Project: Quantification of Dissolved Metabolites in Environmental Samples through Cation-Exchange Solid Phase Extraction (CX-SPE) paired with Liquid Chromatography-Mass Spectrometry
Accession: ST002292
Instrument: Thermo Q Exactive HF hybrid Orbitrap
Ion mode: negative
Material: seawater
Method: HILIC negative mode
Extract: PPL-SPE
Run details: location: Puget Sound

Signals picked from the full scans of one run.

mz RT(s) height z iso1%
122.035 949 4.0e5 - -
61.987 952 1.0e6 - -
122.035 960 3.8e5 - -
194.905 965 1.5e6 - -
100.984 965 4.3e5 - -
134.894 965 4.2e5 - -
116.927 968 2.5e6 - -
95.979 968 4.5e5 - -
122.035 971 4.5e5 - -
82.040 983 5.4e5 - -
122.035 983 4.9e5 1 11
120.056 984 6.0e5 - -
130.040 984 5.1e5 - -
61.987 987 1.1e6 - -
61.987 991 1.0e6 - -
120.971 991 5.8e5 - -
61.987 1009 1.1e6 - -
172.970 1010 9.4e5 - -
122.035 1010 5.2e5 1 5
80.964 1010 5.0e5 - -
250.948 1010 3.9e5 - -
154.959 1014 8.0e5 - -
118.008 1016 7.7e5 - -
61.987 1018 1.1e6 - -
61.987 1025 1.1e6 - -
122.035 1029 4.7e5 - -
61.987 1033 1.1e6 - -
120.971 1033 6.4e5 - -
61.987 1037 1.1e6 - -
90.009 1038 3.7e5 - -
105.045 1039 5.0e5 - -
81.045 1039 4.5e5 - -
61.987 1046 1.1e6 - -
61.987 1053 1.1e6 - -
90.009 1053 4.3e5 - -
120.056 1054 6.6e5 - -
105.045 1054 5.8e5 - -
122.035 1064 6.0e5 - -
120.056 1073 4.1e5 - -
120.971 1084 6.7e5 - -
61.987 1088 1.1e6 - -
94.992 1091 5.8e6 - -
122.035 1091 5.3e5 - -
107.043 1091 3.9e5 - -
61.987 1104 1.0e6 - -
61.987 1109 1.2e6 - -
107.024 1117 4.5e5 - -
61.987 1118 1.1e6 - -
95.979 1121 3.8e5 - -
61.987 1127 1.1e6 - -
95.979 1127 4.4e5 - -
121.051 1135 6.6e5 - -
61.987 1135 1.1e6 - -
81.045 1135 5.6e5 - -
61.987 1147 1.1e6 - -
61.987 1150 1.1e6 - -
95.024 1156 4.5e5 - -
95.979 1168 4.3e5 - -
122.035 1171 7.6e5 - -
81.045 1172 5.5e5 - -
124.051 1172 4.4e5 1 7
105.045 1179 6.5e5 - -
61.987 1192 1.2e6 - -
61.987 1204 1.1e6 - -
80.964 1205 6.8e5 - -
158.007 1205 4.2e5 1 8
105.045 1208 7.3e5 - -
118.040 1208 6.2e5 - -
124.051 1208 5.5e5 - -
61.987 1209 1.3e6 - -
125.035 1214 3.8e5 - -
150.066 1217 6.5e5 - -
121.051 1218 8.3e5 - -
105.045 1218 8.2e5 - -
61.987 1219 1.2e6 - -
61.987 1225 1.3e6 - -
120.971 1226 6.2e5 - -
100.985 1235 4.8e5 - -
61.987 1241 1.1e6 - -
108.019 1243 4.7e5 - -
105.045 1258 8.1e5 - -
82.040 1258 6.8e5 - -
156.012 1259 9.8e6 1 7
61.987 1259 1.2e6 - -
124.051 1260 5.6e5 - -
120.056 1263 9.4e5 - -
105.045 1263 9.2e5 - -
130.040 1263 8.0e5 - -
118.040 1263 7.8e5 1 7
107.024 1263 7.6e5 1 6
171.067 1263 6.1e5 - -
95.024 1263 6.1e5 1 5
90.009 1263 5.5e5 - -
123.055 1263 5.4e5 - -
99.019 1263 5.0e5 - -
93.008 1263 5.0e5 - -
189.078 1263 4.6e5 1 13
147.067 1263 4.3e5 1 11
186.078 1263 3.9e5 - -
145.051 1264 1.5e6 - -
61.987 1264 1.2e6 - -
122.035 1264 1.1e6 1 7
131.035 1264 1.0e6 1 6
66.009 1264 6.5e5 - -
159.067 1264 5.8e5 1 10
149.046 1264 3.8e5 - -
162.067 1265 4.3e5 1 11
61.001 1265 4.0e5 - -
121.051 1266 9.2e5 - -
100.985 1267 5.0e5 - -
61.996 1267 3.8e5 - -
138.066 1273 3.6e5 - -
83.024 1274 3.2e6 - -
68.013 1276 1.4e6 - -
61.987 1276 1.3e6 - -
148.051 1281 1.2e6 - -
92.024 1281 1.1e6 - -
105.045 1281 9.6e5 - -
107.024 1281 7.4e5 - -
157.051 1281 6.9e5 - -
123.055 1281 5.9e5 - -
108.019 1281 5.2e5 - -
97.040 1281 3.9e5 - -
111.055 1281 3.7e5 - -
106.040 1282 9.4e6 1 5
107.035 1282 3.7e6 - -
109.040 1282 3.3e6 - -
132.056 1282 1.9e6 - -
91.029 1282 1.9e6 - -
136.051 1282 1.2e6 - -
163.062 1282 1.0e6 - -
134.035 1282 9.9e5 - -
82.029 1282 8.8e5 - -
81.045 1282 7.7e5 1 4
82.040 1282 6.9e5 - -
175.062 1282 6.1e5 - -
95.024 1282 6.1e5 1 5
110.035 1282 5.7e5 - -
133.051 1282 5.6e5 - -
121.040 1282 4.9e5 1 10
98.024 1282 4.7e5 - -
125.035 1282 4.4e5 - -
119.024 1282 4.0e5 - -
95.979 1282 3.9e5 - -
187.062 1282 3.6e5 - -
111.019 1282 3.6e5 - -
61.987 1284 1.1e6 - -
86.024 1287 6.3e5 - -
61.987 1288 1.1e6 - -
124.051 1290 6.1e5 - -
